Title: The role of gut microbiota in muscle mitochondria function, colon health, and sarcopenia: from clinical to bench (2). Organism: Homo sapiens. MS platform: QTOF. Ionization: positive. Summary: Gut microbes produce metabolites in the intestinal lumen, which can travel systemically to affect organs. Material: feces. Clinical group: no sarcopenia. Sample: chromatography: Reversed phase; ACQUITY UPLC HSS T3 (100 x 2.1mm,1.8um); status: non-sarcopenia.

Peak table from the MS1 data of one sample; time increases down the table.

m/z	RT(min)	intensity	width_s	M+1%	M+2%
120.045	2.74	4.9e2	3	-	-
218.080	2.75	3.2e2	2	-	-
334.212	2.76	5.3e2	3	-	-
120.081	2.76	4.1e2	3	-	-
268.118	2.77	5.7e2	2	-	-
130.065	2.77	5.2e2	11	-	-
331.129	2.77	4.0e2	3	-	-
200.023	2.77	2.8e2	3	-	-
177.054	2.78	8.7e2	3	-	-
315.135	2.78	5.6e2	5	-	-
367.149	2.78	4.1e2	2	-	-
247.108	2.78	3.4e2	4	-	-
155.070	2.78	2.7e2	5	-	-
151.075	2.79	8.5e2	45	-	-
209.079	2.79	7.6e2	43	-	-
143.073	2.79	6.8e2	3	-	-
91.055	2.79	5.8e2	4	-	-
117.070	2.80	4.8e2	4	-	-
111.044	2.80	3.0e2	4	-	-
290.139	2.81	3.5e2	2	-	-
252.124	2.82	3.0e2	3	-	-
56.966	2.82	2.7e2	2	-	-
256.190	2.83	8.2e2	5	-	-
241.106	2.83	3.1e2	4	-	-
221.068	2.84	4.6e2	3	-	-
155.107	2.84	4.4e2	35	-	-
192.106	2.84	3.7e2	3	-	-
114.067	2.84	3.0e2	4	-	-
175.079	2.84	5.0e2	2	-	-
227.084	2.84	4.0e2	2	-	-
211.095	2.85	9.8e2	49	-	-
295.165	2.85	7.8e2	3	-	-
146.060	2.85	7.8e2	4	-	-
358.207	2.85	7.3e2	2	-	-
197.117	2.85	7.2e2	19	-	-
299.151	2.85	5.9e2	3	-	-
363.162	2.86	9.2e2	2	-	-
200.023	2.86	3.2e2	7	-	-
295.115	2.86	2.7e2	5	-	-
188.070	2.87	6.9e2	3	-	-
298.144	2.87	4.4e2	4	-	-
91.015	2.88	3.2e2	4	-	-
126.022	2.88	2.7e2	3	-	-
218.138	2.88	2.5e2	3	-	-
237.110	2.89	5.0e2	49	-	-
89.060	2.89	3.3e2	2	-	-
174.964	2.89	3.0e2	13	-	-
69.516	2.90	3.1e2	8	-	-
259.939	2.90	2.7e2	3	-	-
291.174	2.91	4.2e2	2	-	-
152.072	2.91	3.9e2	2	-	-
194.081	2.91	3.6e2	2	-	-
253.105	2.92	7.1e2	50	-	-
139.075	2.92	4.0e2	31	-	-
176.989	2.92	3.2e2	9	-	-
272.937	2.92	3.2e2	11	-	-
234.133	2.93	7.4e2	3	-	-
193.084	2.93	7.0e2	52	-	-
141.091	2.93	6.0e2	49	-	-
263.140	2.94	4.3e2	18	-	-
305.151	2.94	4.1e2	2	-	-
340.175	2.94	3.9e2	2	-	-
234.113	2.94	3.8e2	2	-	-
310.164	2.94	2.9e2	2	-	-
137.060	2.95	9.0e2	3	-	-
233.091	2.95	4.7e2	4	-	-
71.049	2.95	3.3e2	7	-	-
95.049	2.96	8.5e2	52	-	-
243.121	2.96	5.4e2	2	-	-
179.070	2.96	4.3e2	2	-	-
330.119	2.97	6.5e2	3	-	-
126.022	2.97	2.8e2	5	-	-
213.111	2.98	9.2e2	27	-	-
171.101	2.98	6.0e2	28	-	-
260.176	2.98	5.4e2	3	-	-
169.049	2.98	5.2e2	2	-	-
309.131	2.98	4.5e2	23	-	-
199.095	2.98	3.7e2	9	-	-
215.084	2.98	3.2e2	4	-	-
125.060	2.98	3.0e2	7	-	-
265.105	2.99	6.8e2	7	-	-
148.040	2.99	3.9e2	10	-	-
185.116	2.99	7.0e2	8	-	-
155.070	2.99	3.9e2	11	-	-
235.095	2.99	3.7e2	12	-	-
85.029	2.99	3.2e2	7	-	-
241.106	2.99	3.1e2	10	-	-
111.081	3.00	4.0e2	30	-	-
81.033	3.01	5.2e2	55	-	-
273.181	3.01	3.3e2	2	-	-
330.191	3.02	5.2e2	3	-	-
393.166	3.02	4.2e2	3	-	-
95.086	3.03	9.5e2	6	-	-
206.045	3.03	4.5e2	2	-	-
304.166	3.03	4.3e2	3	-	-
271.116	3.03	3.6e2	3	-	-
207.079	3.04	7.5e2	3	-	-
264.070	3.04	6.5e2	3	-	-
113.986	3.04	6.3e2	4	-	-
287.100	3.04	5.7e2	2	-	-
283.065	3.04	5.5e2	3	-	-
305.047	3.04	4.7e2	2	-	-
431.220	3.04	4.5e2	2	-	-
255.122	3.05	5.5e2	32	-	-
407.188	3.05	5.1e2	2	-	-
340.175	3.06	7.0e2	8	-	-
402.233	3.06	6.9e2	2	-	-
597.294	3.06	6.6e2	3	-	-
218.012	3.06	3.5e2	3	-	-
239.089	3.06	3.3e2	19	-	-
77.039	3.07	9.2e2	5	-	-
180.065	3.07	6.5e2	3	-	-
472.208	3.07	4.5e2	2	-	-
214.086	3.08	6.4e2	3	-	-
328.153	3.08	3.2e2	3	-	-
200.023	3.08	2.7e2	7	-	-
187.028	3.09	4.2e2	3	-	-
243.018	3.09	4.2e2	2	-	-
279.170	3.09	7.5e2	3	-	-
168.033	3.09	4.4e2	3	-	-
126.022	3.09	4.0e2	12	-	-
284.995	3.09	3.5e2	2	-	-
91.055	3.10	4.4e2	18	-	-
86.097	3.10	2.9e2	2	-	-
99.044	3.11	9.2e2	32	-	-
93.070	3.11	4.8e2	48	-	-
155.070	3.11	3.1e2	5	-	-
109.064	3.12	7.1e2	33	-	-
272.937	3.12	3.6e2	7	-	-
199.094	3.12	2.7e2	3	-	-
160.076	3.13	5.8e2	2	-	-
514.253	3.13	5.6e2	4	-	-
130.065	3.13	3.8e2	12	-	-
289.939	3.13	2.7e2	5	-	-
219.113	3.14	5.8e2	3	-	-
191.023	3.14	3.6e2	18	-	-
330.190	3.14	4.7e2	6	-	-
71.049	3.14	3.3e2	14	-	-
85.065	3.15	5.7e2	26	-	-
223.094	3.16	8.1e2	20	-	-
135.080	3.16	3.3e2	6	-	-
118.086	3.16	3.1e2	3	-	-
169.122	3.17	5.2e2	25	-	-
111.044	3.17	4.1e2	23	-	-
155.107	3.17	4.1e2	10	-	-
311.146	3.17	3.8e2	10	-	-
126.999	3.17	3.4e2	9	-	-
107.049	3.18	4.0e2	26	-	-
252.123	3.19	8.4e2	2	-	-
496.243	3.19	3.7e2	2	-	-
149.096	3.19	4.4e2	19	-	-
193.973	3.19	2.8e2	3	-	-
215.126	3.20	6.7e2	10	-	-
307.115	3.20	3.2e2	3	-	-
169.082	3.22	6.7e2	3	-	-
249.111	3.22	5.1e2	19	-	-
340.258	3.23	7.6e2	5	-	-
123.081	3.23	4.0e2	24	-	-
362.241	3.23	3.8e2	3	-	-
199.094	3.23	3.2e2	6	-	-
446.259	3.23	5.2e2	2	-	-
283.153	3.23	3.1e2	2	-	-
269.138	3.24	6.6e2	21	-	-
191.107	3.24	4.7e2	19	-	-
107.086	3.24	4.1e2	21	-	-
243.121	3.24	3.4e2	6	-	-
295.155	3.24	2.6e2	2	-	-
165.091	3.25	9.0e2	20	-	-
79.055	3.25	5.0e2	32	-	-
283.113	3.25	4.7e2	4	-	-
201.112	3.25	4.0e2	5	-	-
241.143	3.25	3.5e2	2	-	-
225.148	3.25	3.3e2	4	-	-
136.922	3.25	3.2e2	18	-	-
81.070	3.26	7.9e2	25	-	-
239.127	3.26	4.8e2	32	-	-
253.143	3.26	4.7e2	21	-	-
137.097	3.26	4.6e2	23	-	-
179.107	3.26	3.2e2	9	-	-
261.124	3.27	9.0e2	3	-	-
258.207	3.27	7.0e2	2	-	-
113.060	3.27	6.3e2	26	-	-
97.065	3.27	4.8e2	53	-	-
85.029	3.27	4.8e2	7	-	-
281.136	3.27	4.4e2	7	-	-
133.102	3.27	4.1e2	2	-	-
125.096	3.27	3.9e2	7	-	-
181.123	3.27	3.4e2	6	-	-
223.133	3.27	3.3e2	6	-	-
193.122	3.28	8.5e2	3	-	-
282.191	3.29	8.9e2	3	-	-
333.149	3.31	4.3e2	2	-	-
273.136	3.31	3.5e2	4	-	-
259.939	3.31	3.0e2	17	-	-
74.932	3.34	3.4e2	18	-	-
70.958	3.35	3.2e2	2	-	-
279.170	3.36	7.8e2	4	-	-
282.134	3.36	7.0e2	2	-	-
393.151	3.37	8.3e2	3	-	-
309.180	3.37	5.1e2	2	-	-
